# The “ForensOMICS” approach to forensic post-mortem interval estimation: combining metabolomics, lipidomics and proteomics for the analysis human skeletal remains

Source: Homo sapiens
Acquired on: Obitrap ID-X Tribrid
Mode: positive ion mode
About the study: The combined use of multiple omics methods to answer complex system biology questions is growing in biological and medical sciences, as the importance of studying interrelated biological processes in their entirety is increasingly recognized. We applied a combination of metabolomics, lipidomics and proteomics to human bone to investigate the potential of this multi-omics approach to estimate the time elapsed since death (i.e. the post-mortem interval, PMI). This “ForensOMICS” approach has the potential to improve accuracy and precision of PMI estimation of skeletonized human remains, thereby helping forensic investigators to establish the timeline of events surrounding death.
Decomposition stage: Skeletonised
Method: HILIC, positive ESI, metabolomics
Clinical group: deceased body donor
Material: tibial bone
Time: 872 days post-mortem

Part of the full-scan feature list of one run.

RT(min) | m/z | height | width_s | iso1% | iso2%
7.59 | 754.473 | 6.1e4 | 3 | - | -
7.59 | 718.023 | 6.0e4 | 5 | - | -
7.59 | 357.311 | 5.8e4 | 3 | - | -
7.59 | 142.086 | 5.4e4 | 5 | - | -
7.59 | 437.235 | 5.1e4 | 5 | - | -
7.59 | 688.433 | 5.0e4 | 6 | - | -
7.59 | 550.418 | 4.9e4 | 22 | - | -
7.59 | 660.984 | 4.7e4 | 6 | - | -
7.59 | 778.546 | 4.7e4 | 9 | - | -
7.59 | 160.133 | 4.5e4 | 5 | - | -
7.59 | 680.477 | 4.5e4 | 6 | - | -
7.59 | 784.487 | 4.4e4 | 5 | - | -
7.59 | 568.477 | 4.3e4 | 4 | - | -
7.59 | 585.443 | 4.3e4 | 6 | - | -
7.61 | 173.459 | 1.8e5 | 4 | - | -
7.61 | 164.128 | 1.2e5 | 5 | - | -
7.62 | 193.096 | 4.2e4 | 6 | - | -
7.63 | 509.333 | 6.8e4 | 4 | - | -
7.65 | 152.056 | 9.5e4 | 5 | - | -
7.67 | 115.086 | 9.2e4 | 6 | - | -
7.67 | 128.107 | 6.2e4 | 5 | - | -
7.71 | 384.187 | 5.2e5 | 5 | 15 | -
7.71 | 313.150 | 4.3e5 | 5 | 13 | -
7.71 | 126.054 | 2.3e5 | 7 | - | -
7.71 | 335.132 | 1.2e5 | 5 | - | -
7.71 | 367.161 | 8.6e4 | 4 | - | -
7.71 | 185.128 | 8.0e4 | 5 | - | -
7.71 | 248.148 | 4.7e4 | 7 | - | -
7.71 | 256.176 | 4.4e4 | 6 | - | -
7.72 | 406.169 | 1.9e5 | 6 | 17 | -
7.72 | 358.208 | 1.7e5 | 4 | 16 | -
7.72 | 429.245 | 1.6e5 | 4 | 18 | -
7.72 | 371.203 | 1.4e5 | 5 | - | -
7.72 | 442.240 | 6.6e4 | 3 | - | -
7.72 | 173.458 | 6.4e4 | 4 | - | -
7.74 | 160.133 | 5.5e5 | 4 | 8 | -
7.74 | 572.231 | 4.4e5 | 5 | 30 | 5
7.74 | 595.307 | 2.9e5 | 4 | 31 | -
7.74 | 594.213 | 1.2e5 | 5 | 25 | -
7.74 | 166.086 | 1.2e5 | 6 | - | -
7.74 | 603.161 | 1.1e5 | 3 | 44 | -
7.74 | 199.107 | 5.5e4 | 5 | - | -
7.74 | 475.218 | 4.7e4 | 4 | - | -
7.75 | 126.054 | 2.7e5 | 5 | - | -
7.75 | 625.142 | 5.6e4 | 3 | - | -
7.75 | 235.118 | 5.3e4 | 4 | - | -
7.75 | 157.097 | 4.2e4 | 6 | - | -
7.78 | 297.191 | 8.0e4 | 4 | - | -
7.78 | 667.328 | 7.0e4 | 4 | 49 | -
7.79 | 101.059 | 3.6e5 | 5 | - | -
7.79 | 141.958 | 3.2e5 | 2 | - | -
7.79 | 182.984 | 1.5e5 | 2 | - | -
7.79 | 125.986 | 1.5e5 | 10 | - | -
7.79 | 173.461 | 7.2e4 | 9 | - | -
7.79 | 159.969 | 6.8e4 | 5 | - | -
7.79 | 113.963 | 5.4e4 | 4 | - | -
7.79 | 578.412 | 5.2e4 | 5 | - | -
7.79 | 350.143 | 4.4e4 | 3 | - | -
7.79 | 263.008 | 4.2e4 | 5 | - | -
7.80 | 100.075 | 9.4e4 | 5 | - | -
7.80 | 217.002 | 8.6e4 | 5 | - | -
7.81 | 284.990 | 6.2e4 | 6 | - | -
7.82 | 131.117 | 2.6e5 | 2 | 6 | -
7.82 | 226.951 | 5.7e4 | 4 | - | -
7.82 | 217.106 | 4.7e4 | 8 | - | -
7.82 | 114.091 | 4.4e4 | 6 | - | -
7.84 | 158.117 | 4.2e4 | 5 | - | -
7.85 | 306.891 | 1.5e5 | 3 | - | -
7.85 | 288.191 | 6.7e4 | 5 | - | -
7.85 | 308.887 | 5.8e4 | 17 | - | -
7.85 | 519.041 | 5.4e4 | 6 | - | -
7.85 | 410.787 | 4.9e4 | 2 | - | -
7.85 | 142.991 | 4.5e4 | 5 | - | -
7.88 | 130.159 | 5.2e5 | 6 | - | -
7.89 | 313.150 | 9.9e4 | 5 | - | -
7.91 | 216.159 | 2.1e5 | 4 | 15 | -
7.92 | 126.055 | 2.4e5 | 23 | - | -
7.92 | 230.186 | 2.1e5 | 4 | - | -
7.92 | 400.186 | 4.7e4 | 4 | - | -
7.92 | 345.002 | 4.6e4 | 6 | - | -
7.92 | 290.002 | 4.4e4 | 6 | - | -
7.92 | 718.021 | 4.3e4 | 6 | - | -
7.93 | 444.056 | 7.4e4 | 5 | - | -
7.93 | 499.056 | 5.7e4 | 5 | - | -
7.93 | 448.050 | 4.9e4 | 5 | - | -
7.94 | 715.062 | 1.5e5 | 5 | - | -
7.94 | 554.056 | 6.6e4 | 6 | - | -
7.94 | 147.076 | 6.2e4 | 5 | - | -
7.94 | 391.053 | 5.7e4 | 5 | - | -
7.94 | 552.059 | 5.5e4 | 4 | - | -
7.95 | 713.065 | 2.1e5 | 5 | - | -
7.95 | 338.049 | 2.1e5 | 5 | - | -
7.95 | 285.046 | 1.9e5 | 5 | - | -
7.95 | 711.068 | 1.9e5 | 5 | 11 | -
7.95 | 340.047 | 1.7e5 | 5 | - | -
7.95 | 287.043 | 1.2e5 | 5 | - | -
7.95 | 336.052 | 1.1e5 | 5 | - | -
7.95 | 717.059 | 8.9e4 | 5 | - | -
7.95 | 446.053 | 7.9e4 | 5 | - | -
7.95 | 393.050 | 7.6e4 | 4 | - | -
7.95 | 553.057 | 5.2e4 | 4 | - | -
7.95 | 501.053 | 4.2e4 | 5 | - | -
7.96 | 283.049 | 1.1e5 | 5 | - | -
7.96 | 709.071 | 9.0e4 | 5 | - | -
7.96 | 342.044 | 7.1e4 | 5 | - | -
7.96 | 177.043 | 6.9e4 | 5 | - | -
7.96 | 179.040 | 6.3e4 | 5 | - | -
7.96 | 719.056 | 4.3e4 | 5 | - | -
7.97 | 150.112 | 2.1e5 | 5 | 7 | -
7.97 | 143.081 | 5.6e4 | 5 | - | -
7.98 | 343.005 | 4.8e4 | 6 | - | -
7.99 | 211.068 | 4.4e4 | 5 | - | -
8.01 | 189.086 | 1.0e5 | 3 | - | -
8.01 | 130.050 | 5.7e4 | 5 | - | -
8.01 | 172.060 | 4.2e4 | 3 | - | -
8.01 | 145.097 | 2.9e5 | 8 | 8 | -
8.01 | 229.154 | 1.0e5 | 5 | - | -
8.01 | 244.971 | 6.7e4 | 3 | - | -
8.01 | 263.138 | 5.0e4 | 5 | - | -
8.02 | 328.232 | 8.0e4 | 6 | - | -
8.02 | 372.259 | 7.9e4 | 6 | - | -
8.02 | 241.963 | 7.5e4 | 3 | - | -
8.02 | 416.285 | 6.9e4 | 5 | - | -
8.02 | 460.311 | 6.6e4 | 5 | 21 | -
8.02 | 175.057 | 5.8e4 | 4 | - | -
8.02 | 393.209 | 5.7e4 | 2 | - | -
8.02 | 284.206 | 5.3e4 | 6 | - | -
8.02 | 349.183 | 4.3e4 | 3 | - | -
8.02 | 246.968 | 4.2e4 | 3 | - | -
8.03 | 237.028 | 4.3e4 | 5 | - | -
8.04 | 358.055 | 2.5e5 | 3 | 12 | -
8.04 | 255.000 | 7.4e4 | 3 | - | -
8.05 | 380.037 | 9.2e4 | 3 | - | -
8.05 | 251.992 | 8.4e4 | 4 | - | -
8.05 | 295.956 | 7.7e4 | 3 | - | -
8.06 | 311.930 | 5.6e4 | 3 | - | -
8.07 | 297.132 | 7.1e4 | 2 | - | -
8.08 | 585.287 | 8.3e4 | 10 | - | -
8.08 | 327.904 | 8.0e4 | 2 | - | -
8.09 | 226.023 | 6.0e4 | 3 | - | -
8.09 | 264.844 | 5.0e4 | 2 | - | -
8.11 | 280.818 | 6.2e4 | 9 | - | -
8.11 | 669.945 | 5.9e4 | 10 | 39 | -
8.11 | 673.339 | 4.7e4 | 7 | - | -
8.12 | 241.997 | 5.0e5 | 6 | 9 | 15
8.12 | 254.160 | 1.2e5 | 4 | - | -
8.13 | 409.920 | 1.0e5 | 6 | - | -
8.13 | 661.803 | 5.7e4 | 5 | - | -
8.13 | 146.105 | 5.4e4 | 5 | - | -
8.13 | 577.842 | 5.1e4 | 5 | - | -
8.14 | 128.081 | 4.2e5 | 5 | 6 | -
8.14 | 114.091 | 1.9e5 | 5 | - | -
8.15 | 458.769 | 4.6e5 | 5 | 7 | 43
8.15 | 131.117 | 3.2e5 | 5 | 7 | -
8.15 | 710.652 | 2.1e5 | 5 | 12 | 71
8.15 | 794.613 | 1.9e5 | 5 | 15 | 86
8.15 | 880.572 | 1.3e5 | 5 | - | -
8.15 | 649.696 | 4.4e4 | 6 | - | -
8.16 | 626.691 | 2.5e5 | 5 | 9 | 57
8.16 | 878.574 | 1.9e5 | 4 | - | -
8.16 | 962.535 | 1.2e5 | 4 | 30 | 99
8.16 | 124.922 | 1.1e5 | 7 | - | -
8.16 | 610.717 | 9.5e4 | 8 | - | -
8.16 | 778.639 | 8.5e4 | 7 | - | -
8.16 | 546.727 | 8.0e4 | 5 | - | -
8.16 | 374.808 | 8.0e4 | 7 | - | -
8.16 | 658.396 | 7.5e4 | 6 | 53 | -
8.16 | 946.562 | 6.6e4 | 5 | - | -
8.16 | 864.598 | 6.2e4 | 7 | - | -
8.16 | 798.610 | 5.6e4 | 5 | - | -
8.16 | 780.637 | 5.5e4 | 7 | - | -
8.16 | 532.701 | 5.3e4 | 8 | - | -
8.16 | 534.699 | 5.2e4 | 7 | - | -
8.16 | 714.649 | 5.0e4 | 4 | - | -
8.16 | 948.560 | 4.9e4 | 6 | - | -
8.16 | 966.531 | 4.6e4 | 5 | - | -
8.16 | 559.879 | 4.6e4 | 9 | 47 | -
8.16 | 882.571 | 4.5e4 | 5 | - | -
8.17 | 453.209 | 1.6e5 | 10 | 21 | -
8.17 | 409.183 | 1.6e5 | 10 | 17 | -
8.17 | 365.157 | 1.5e5 | 10 | 16 | -
8.17 | 497.235 | 1.3e5 | 12 | - | -
8.17 | 442.795 | 1.1e5 | 8 | - | -
8.17 | 541.261 | 1.0e5 | 10 | - | -
8.17 | 321.130 | 9.5e4 | 10 | - | -
8.17 | 233.078 | 9.3e4 | 8 | - | -
8.17 | 281.008 | 9.2e4 | 4 | - | -
8.17 | 694.678 | 9.1e4 | 8 | - | -
8.17 | 277.104 | 8.3e4 | 9 | - | -
8.17 | 680.409 | 8.3e4 | 9 | 63 | -
8.17 | 724.435 | 8.2e4 | 8 | 57 | -
8.17 | 702.422 | 7.7e4 | 10 | 69 | -
8.17 | 862.600 | 7.4e4 | 7 | - | -
8.17 | 614.369 | 6.7e4 | 6 | 62 | -
8.17 | 603.905 | 6.5e4 | 10 | 61 | -
8.17 | 636.383 | 6.4e4 | 7 | 74 | -
8.17 | 768.461 | 6.4e4 | 10 | 93 | -
8.17 | 625.918 | 6.3e4 | 10 | 58 | -
8.17 | 592.357 | 6.0e4 | 8 | 74 | -
8.17 | 713.971 | 5.9e4 | 11 | 73 | -
8.17 | 647.931 | 5.7e4 | 10 | 66 | -
8.17 | 629.313 | 5.7e4 | 10 | 34 | -
8.17 | 691.957 | 5.5e4 | 12 | 51 | -
8.17 | 696.677 | 5.4e4 | 7 | - | -
8.17 | 812.487 | 5.4e4 | 10 | 58 | -
8.17 | 183.052 | 5.1e4 | 6 | - | -
8.17 | 481.774 | 4.8e4 | 7 | - | -
8.17 | 736.486 | 4.5e4 | 15 | 47 | -
8.17 | 666.393 | 4.5e4 | 8 | 63 | -
8.17 | 757.997 | 4.5e4 | 12 | - | -
8.17 | 790.474 | 4.2e4 | 9 | 84 | -
8.18 | 528.754 | 9.3e4 | 7 | - | -
8.18 | 746.448 | 8.7e4 | 8 | 67 | -
8.18 | 612.715 | 5.6e4 | 8 | - | -
8.18 | 717.365 | 4.3e4 | 10 | - | -
8.18 | 732.433 | 4.2e4 | 8 | 71 | -
8.19 | 526.756 | 1.7e5 | 8 | - | -
8.20 | 358.834 | 7.6e4 | 8 | - | -
8.20 | 444.793 | 5.4e4 | 8 | - | -
8.20 | 594.743 | 4.4e4 | 4 | - | -
8.21 | 274.873 | 3.3e5 | 8 | - | -
8.21 | 188.070 | 2.2e5 | 6 | 12 | -
8.21 | 205.097 | 1.6e5 | 5 | - | -
8.21 | 313.852 | 1.5e5 | 9 | - | -
8.21 | 280.105 | 1.2e5 | 3 | - | -
8.21 | 510.782 | 9.0e4 | 4 | - | -
8.21 | 190.911 | 7.9e4 | 10 | - | -
8.21 | 112.895 | 7.7e4 | 6 | - | -
8.21 | 276.871 | 7.7e4 | 8 | - | -
8.21 | 397.813 | 7.3e4 | 8 | - | -
8.21 | 678.704 | 5.7e4 | 2 | - | -
8.21 | 401.790 | 5.3e4 | 3 | - | -
8.21 | 264.844 | 5.2e4 | 3 | - | -
8.21 | 426.821 | 5.1e4 | 4 | - | -
8.21 | 354.816 | 5.0e4 | 9 | - | -
8.21 | 336.843 | 4.6e4 | 9 | - | -
8.21 | 581.892 | 4.6e4 | 10 | - | -
8.21 | 232.810 | 4.4e4 | 9 | - | -
8.22 | 242.149 | 1.2e5 | 4 | - | -
8.22 | 141.958 | 1.1e5 | 9 | - | -
8.22 | 514.740 | 5.1e4 | 4 | - | -
8.24 | 258.899 | 6.5e4 | 3 | - | -
8.24 | 317.829 | 4.8e4 | 3 | - | -
8.25 | 186.112 | 1.9e5 | 5 | - | -
8.26 | 203.138 | 1.1e5 | 5 | - | -
8.29 | 303.883 | 1.2e5 | 9 | - | -
8.29 | 494.811 | 1.1e5 | 10 | - | -
8.29 | 306.892 | 7.1e4 | 11 | - | -
8.29 | 471.795 | 6.6e4 | 10 | - | -
8.29 | 481.240 | 5.5e4 | 8 | - | -
8.29 | 143.959 | 4.2e4 | 20 | - | -
8.30 | 130.159 | 3.6e5 | 5 | - | -
8.30 | 659.480 | 3.3e5 | 5 | 25 | -
8.30 | 725.519 | 2.2e5 | 10 | - | -
8.30 | 615.955 | 2.1e5 | 10 | 11 | -
8.30 | 520.332 | 1.8e5 | 11 | - | -
8.30 | 549.415 | 1.7e5 | 10 | - | -
8.30 | 770.047 | 1.5e5 | 7 | - | -
8.30 | 791.558 | 1.5e5 | 34 | - | -
8.30 | 711.504 | 1.3e5 | 15 | 37 | -
8.30 | 328.232 | 1.2e5 | 7 | - | -
8.30 | 643.405 | 8.7e4 | 14 | - | -
8.30 | 652.410 | 8.3e4 | 6 | - | -
8.30 | 740.463 | 7.3e4 | 10 | - | -
8.30 | 460.311 | 7.1e4 | 4 | - | -
8.30 | 904.691 | 7.1e4 | 15 | 45 | -
8.30 | 756.032 | 7.1e4 | 16 | - | -
8.30 | 948.717 | 6.8e4 | 10 | 45 | -
8.30 | 572.431 | 6.7e4 | 5 | - | -
8.30 | 470.811 | 6.7e4 | 5 | - | -
8.30 | 836.086 | 6.7e4 | 7 | 52 | -
8.30 | 753.470 | 6.6e4 | 5 | - | -
8.30 | 599.379 | 6.6e4 | 13 | 36 | -
8.30 | 624.455 | 6.0e4 | 5 | - | -
8.30 | 563.067 | 5.9e4 | 10 | - | -
8.30 | 696.437 | 5.7e4 | 6 | - | -
8.30 | 920.685 | 5.6e4 | 2 | - | -
8.30 | 523.334 | 5.5e4 | 2 | - | -
8.30 | 552.482 | 4.8e4 | 4 | - | -
8.30 | 332.330 | 4.8e4 | 3 | - | -
8.30 | 819.509 | 4.5e4 | 5 | - | -
8.30 | 504.337 | 4.4e4 | 5 | - | -
8.30 | 784.487 | 4.4e4 | 2 | - | -
8.30 | 578.077 | 4.4e4 | 10 | 65 | -
8.30 | 682.997 | 4.2e4 | 2 | - | -
8.31 | 186.123 | 9.6e4 | 5 | - | -
8.33 | 126.054 | 2.8e5 | 7 | - | -
8.33 | 286.175 | 1.6e5 | 4 | - | -
8.33 | 184.985 | 1.4e5 | 14 | - | -
8.33 | 130.086 | 1.1e5 | 5 | - | -
8.33 | 709.945 | 5.8e4 | 4 | - | -
8.33 | 643.906 | 5.7e4 | 10 | - | -
8.33 | 592.753 | 4.6e4 | 8 | - | -
8.33 | 533.717 | 4.3e4 | 13 | - | -
8.34 | 132.101 | 5.1e5 | 4 | 7 | -
8.34 | 144.121 | 1.7e5 | 5 | - | -
8.34 | 689.992 | 9.6e4 | 10 | - | -
8.34 | 638.470 | 9.6e4 | 10 | - | -
8.34 | 535.399 | 8.9e4 | 24 | - | -
8.34 | 173.462 | 8.6e4 | 5 | - | -
8.34 | 204.159 | 7.5e4 | 6 | - | -
8.34 | 601.940 | 7.5e4 | 9 | - | -
8.34 | 521.771 | 6.9e4 | 7 | - | -
8.34 | 117.102 | 6.9e4 | 5 | - | -
8.34 | 665.418 | 6.6e4 | 9 | - | -
8.34 | 508.659 | 6.0e4 | 6 | - | -
8.34 | 552.351 | 5.8e4 | 6 | - | -
8.34 | 756.533 | 4.6e4 | 5 | - | -
8.34 | 860.665 | 4.6e4 | 9 | - | -
8.35 | 144.079 | 2.2e5 | 3 | - | -
8.35 | 182.057 | 1.2e5 | 5 | - | -
8.35 | 144.116 | 1.2e5 | 5 | - | -
8.35 | 186.148 | 6.3e4 | 6 | - | -
8.35 | 563.403 | 5.5e4 | 6 | - | -
8.37 | 132.101 | 4.4e5 | 4 | - | -
8.37 | 130.159 | 3.0e5 | 2 | - | -
8.38 | 166.083 | 3.5e5 | 5 | - | -
8.38 | 143.615 | 2.5e5 | 4 | - | -
8.38 | 144.590 | 2.4e5 | 4 | - | -
8.38 | 144.593 | 1.2e5 | 5 | - | -
8.38 | 143.612 | 9.9e4 | 5 | - | -
8.38 | 186.980 | 6.9e4 | 7 | - | -
8.38 | 835.585 | 6.0e4 | 12 | - | -
8.38 | 345.213 | 5.8e4 | 3 | - | -
8.38 | 581.702 | 5.4e4 | 4 | - | -
8.38 | 731.457 | 5.2e4 | 14 | - | -
8.38 | 550.418 | 5.2e4 | 7 | - | -
8.38 | 772.613 | 5.1e4 | 13 | - | -
8.38 | 816.639 | 4.7e4 | 12 | - | -
8.38 | 596.711 | 4.4e4 | 15 | - | -
8.39 | 309.178 | 3.4e5 | 5 | 14 | -
8.39 | 119.089 | 1.3e5 | 3 | - | -
8.39 | 687.431 | 5.6e4 | 17 | 31 | -
8.40 | 777.542 | 6.3e4 | 43 | - | -
8.40 | 221.201 | 4.9e4 | 3 | - | -
8.41 | 283.162 | 8.2e4 | 5 | - | -
8.41 | 775.483 | 4.9e4 | 22 | - | -
8.42 | 118.448 | 5.8e4 | 6 | - | -
8.43 | 173.460 | 1.4e5 | 2 | - | -
8.43 | 117.725 | 6.3e4 | 5 | - | -
8.44 | 130.159 | 3.1e5 | 8 | - | -
8.44 | 261.180 | 1.7e5 | 4 | - | -
8.44 | 441.209 | 1.4e5 | 3 | 26 | -
8.44 | 176.139 | 1.4e5 | 4 | - | -
8.44 | 505.890 | 5.6e4 | 15 | - | -
8.44 | 578.077 | 5.1e4 | 6 | - | -
8.44 | 668.481 | 4.3e4 | 17 | - | -
8.45 | 140.068 | 3.4e5 | 3 | - | -
8.45 | 235.164 | 2.1e5 | 3 | - | -
8.45 | 257.146 | 1.8e5 | 2 | - | -
8.45 | 130.086 | 1.4e5 | 6 | - | -
8.45 | 814.073 | 8.1e4 | 21 | - | -
8.45 | 156.042 | 7.3e4 | 4 | - | -
8.45 | 118.450 | 6.8e4 | 3 | - | -
8.45 | 523.000 | 6.1e4 | 4 | - | -
8.45 | 117.723 | 5.5e4 | 3 | - | -
8.45 | 435.223 | 4.9e4 | 4 | - | -
8.45 | 563.068 | 4.8e4 | 7 | - | -
8.45 | 497.235 | 4.5e4 | 6 | - | -
8.45 | 271.176 | 4.4e4 | 2 | - | -
8.47 | 400.182 | 4.7e4 | 4 | - | -
8.48 | 303.883 | 1.1e5 | 3 | - | -
8.48 | 645.966 | 1.1e5 | 37 | - | -
8.48 | 667.980 | 9.1e4 | 18 | 17 | -
8.48 | 200.114 | 7.2e4 | 3 | - | -
8.48 | 607.428 | 5.2e4 | 3 | - | -
8.48 | 800.056 | 4.7e4 | 5 | - | -
8.48 | 580.428 | 4.4e4 | 4 | - | -
8.50 | 152.070 | 1.1e5 | 4 | - | -
8.57 | 814.574 | 4.6e4 | 10 | - | -
8.57 | 799.555 | 4.6e4 | 8 | - | -
8.57 | 609.298 | 4.2e4 | 5 | - | -
8.58 | 345.144 | 1.3e5 | 4 | 22 | -
8.58 | 571.929 | 1.2e5 | 32 | - | -
8.58 | 521.334 | 5.4e4 | 6 | - | -
8.58 | 538.261 | 5.3e4 | 5 | - | -
8.58 | 534.051 | 4.9e4 | 4 | - | -
8.58 | 753.971 | 4.4e4 | 13 | - | -
8.60 | 130.159 | 3.7e5 | 8 | - | -
8.60 | 623.451 | 1.5e5 | 43 | - | -
8.60 | 173.459 | 1.2e5 | 5 | - | -
8.60 | 792.060 | 1.1e5 | 18 | 24 | -
8.60 | 733.516 | 1.1e5 | 16 | 76 | -
8.60 | 143.081 | 1.0e5 | 5 | - | -
8.60 | 755.529 | 1.0e5 | 6 | - | -
8.60 | 557.412 | 9.9e4 | 25 | 72 | -
8.60 | 215.138 | 8.5e4 | 5 | - | -
8.60 | 726.522 | 7.4e4 | 26 | - | -
8.60 | 132.076 | 6.7e4 | 5 | - | -
8.60 | 240.180 | 6.5e4 | 25 | - | -
8.60 | 577.743 | 4.5e4 | 17 | - | -
8.60 | 583.282 | 4.3e4 | 4 | - | -
8.61 | 104.070 | 5.9e4 | 5 | - | -
8.61 | 140.995 | 5.4e4 | 4 | - | -
8.63 | 712.506 | 4.9e4 | 10 | - | -
8.63 | 665.919 | 4.8e4 | 8 | 50 | -
8.64 | 229.154 | 3.4e5 | 13 | 15 | -
8.64 | 145.097 | 2.5e5 | 30 | - | -
8.64 | 593.441 | 2.1e5 | 33 | - | -
8.64 | 527.401 | 1.5e5 | 16 | - | -
